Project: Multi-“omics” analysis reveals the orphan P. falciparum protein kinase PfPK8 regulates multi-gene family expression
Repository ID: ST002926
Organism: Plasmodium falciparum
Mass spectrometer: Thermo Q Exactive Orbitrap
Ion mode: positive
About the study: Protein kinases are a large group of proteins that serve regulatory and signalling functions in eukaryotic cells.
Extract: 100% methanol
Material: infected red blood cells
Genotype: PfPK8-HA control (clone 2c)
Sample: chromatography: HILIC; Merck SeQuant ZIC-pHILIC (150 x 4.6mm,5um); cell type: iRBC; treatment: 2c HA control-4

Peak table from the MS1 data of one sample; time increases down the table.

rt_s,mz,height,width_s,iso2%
867,285.119,2.0e5,18,-
867,236.190,1.7e5,15,-
867,196.133,1.6e5,11,-
867,323.164,1.6e5,12,-
868,149.058,8.5e5,12,-
868,235.173,3.0e5,4,-
868,227.677,2.7e5,11,-
868,339.251,2.6e5,19,-
868,359.148,2.4e5,16,-
868,334.259,2.1e5,13,-
868,130.967,2.0e5,5,-
868,788.613,2.0e5,11,-
869,340.303,6.2e5,35,-
869,219.098,4.1e5,11,-
869,328.111,3.2e5,10,-
869,480.114,2.0e5,10,-
869,152.032,2.0e5,13,-
869,356.755,1.7e5,4,-
869,260.169,1.6e5,4,-
869,464.136,1.5e5,12,-
869,132.086,1.5e5,8,-
870,403.193,3.0e5,8,-
870,573.251,2.2e5,10,-
870,201.087,2.0e5,10,-
870,234.077,1.9e5,8,-
870,556.192,1.6e5,6,-
870,228.099,1.5e5,7,-
871,447.026,2.9e5,13,-
871,763.228,2.2e5,8,-
871,686.346,1.8e5,10,-
871,353.108,1.7e5,14,-
871,497.208,1.5e5,7,-
871,348.774,1.2e5,7,-
871,431.261,1.2e5,10,-
872,271.090,1.0e6,12,-
872,485.200,3.7e5,33,-
872,190.082,3.6e5,9,-
872,287.064,3.4e5,13,-
872,277.730,1.8e5,7,-
872,332.257,1.4e5,22,-
872,195.065,1.2e5,29,-
872,129.055,1.1e5,8,-
873,697.539,2.4e5,6,-
873,452.360,2.2e5,51,-
873,422.106,2.1e5,7,-
873,213.026,1.9e5,10,-
873,132.088,1.8e5,8,-
873,249.135,1.6e5,7,-
873,88.076,1.2e5,23,-
874,455.117,2.5e5,7,-
874,192.024,1.7e5,17,-
874,167.034,1.7e5,8,-
874,163.595,1.6e5,15,-
874,347.249,1.5e5,8,-
874,290.160,1.3e5,7,-
874,269.194,1.2e5,35,-
875,166.050,4.2e5,76,-
875,342.133,4.1e5,8,-
875,347.192,3.8e5,12,-
875,169.086,3.0e5,26,-
875,146.165,2.8e5,23,-
875,100.112,2.4e5,13,-
875,101.071,1.6e5,4,-
875,397.206,1.2e5,8,-
875,211.144,1.2e5,9,-
875,130.086,1.1e5,14,-
876,148.073,6.8e5,4,-
876,326.182,3.9e5,14,-
876,330.046,3.3e5,10,-
876,112.050,2.1e5,10,-
876,545.293,2.0e5,13,-
876,215.128,1.6e5,5,-
876,133.073,1.5e5,6,-
876,156.102,1.5e5,9,-
876,213.178,1.2e5,12,-
876,186.136,1.1e5,12,-
877,308.065,8.6e5,11,-
877,271.104,4.0e5,12,-
877,310.113,1.7e5,9,-
878,156.066,5.4e5,8,-
878,340.225,3.2e5,10,-
878,203.052,3.1e5,9,-
878,329.244,1.4e5,13,-
878,153.091,1.2e5,13,-
878,419.315,1.2e5,9,-
879,320.074,2.8e5,8,-
879,178.059,2.1e5,7,-
879,265.180,1.3e5,10,-
879,257.150,1.3e5,3,-
879,761.589,1.3e5,9,-
879,451.328,1.1e5,10,-
880,350.149,4.9e5,9,-
880,129.066,4.8e5,10,-
880,230.095,4.2e5,10,-
880,232.101,3.9e5,17,-
880,180.087,3.3e5,15,-
880,336.048,1.2e5,32,-
880,311.146,1.2e5,9,-
881,419.177,8.0e5,11,-
881,195.003,6.2e5,8,-
881,157.074,5.7e5,13,-
881,441.159,2.7e5,9,-
881,328.117,2.6e5,6,-
881,270.118,2.6e5,8,-
881,267.082,2.4e5,8,-
881,284.127,2.4e5,7,-
881,262.068,2.2e5,7,-
881,245.149,2.0e5,21,-
881,351.250,2.0e5,5,-
881,348.757,1.8e5,9,-
881,245.061,1.4e5,5,-
882,333.177,1.7e5,7,-
882,249.631,1.4e5,7,-
883,173.021,1.1e6,12,-
883,88.039,5.7e5,10,-
883,498.256,4.9e5,10,-
883,378.069,4.6e5,6,-
883,339.092,3.6e5,10,-
883,489.114,2.3e5,15,-
883,116.034,1.1e6,10,-
883,156.090,8.0e5,8,-
883,331.756,5.0e5,27,-
883,474.220,4.9e5,11,-
883,253.121,2.3e5,10,-
883,526.373,1.9e5,7,-
883,190.107,1.7e5,5,-
883,285.240,1.5e5,6,-
884,156.064,9.1e5,13,-
884,741.126,8.5e5,8,-
884,356.087,5.5e5,8,-
884,630.071,2.9e5,7,-
885,458.080,9.8e5,9,-
885,277.229,8.5e5,50,-
885,348.257,6.4e5,21,-
885,222.029,5.6e5,22,-
885,217.107,3.3e5,35,-
885,234.133,2.9e5,21,-
885,491.159,2.8e5,3,-
886,413.288,8.3e5,8,-
886,613.295,6.8e5,7,-
886,299.220,4.9e5,7,-
886,339.251,4.4e5,5,-
886,250.118,4.3e5,663,-
886,250.188,3.4e5,28,-
886,974.218,2.2e5,10,-
887,268.191,8.5e5,847,-
887,791.155,7.3e5,12,-
887,339.109,7.0e5,8,-
887,356.756,1.8e5,8,-
888,185.059,1.1e6,8,-
888,341.764,8.6e5,65,-
888,177.127,5.3e5,51,-
888,302.565,3.9e5,10,-
889,367.188,9.0e5,14,-
889,104.107,7.2e5,12,-
889,342.069,5.3e5,12,-
889,625.115,4.4e5,7,-
889,227.677,4.3e5,11,-
889,216.159,3.4e5,26,-
889,300.204,2.2e5,18,-
889,130.159,2.2e5,17,-
890,389.121,9.8e5,13,-
890,427.106,7.4e5,14,-
890,402.268,5.8e5,7,-
891,97.028,1.5e5,6,-
892,483.150,8.5e5,12,-
892,86.096,8.1e5,10,-
892,611.102,6.5e5,14,-
892,343.306,3.8e5,11,-
892,247.117,2.1e5,6,-
892,91.784,1.6e5,11,-
893,691.175,8.9e5,11,-
893,395.161,5.9e5,19,-
893,413.791,4.3e5,12,-
894,794.168,4.0e5,9,-
894,429.040,1.9e5,13,-
895,340.216,7.5e5,33,-
895,296.172,6.8e5,15,-
895,179.107,5.7e5,10,-
895,530.091,5.6e5,16,-
895,104.107,5.1e5,21,-
895,430.184,4.5e5,13,-
895,202.107,3.6e5,8,-
896,340.303,5.9e5,10,-
896,86.096,5.8e5,4,-
896,147.056,5.5e5,8,-
896,148.589,5.4e5,13,-
896,526.373,3.4e5,5,-
896,130.159,2.9e5,6,-
897,436.745,6.6e5,16,-
897,245.186,1.8e5,5,-
898,304.161,7.2e5,13,-
898,412.303,3.4e5,5,-
899,468.100,5.3e5,8,-
899,412.796,5.2e5,4,-
899,651.164,2.7e5,5,-
899,682.521,1.1e5,5,-
900,101.071,7.5e5,15,-
900,330.143,7.4e5,9,-
900,293.146,4.1e5,5,-
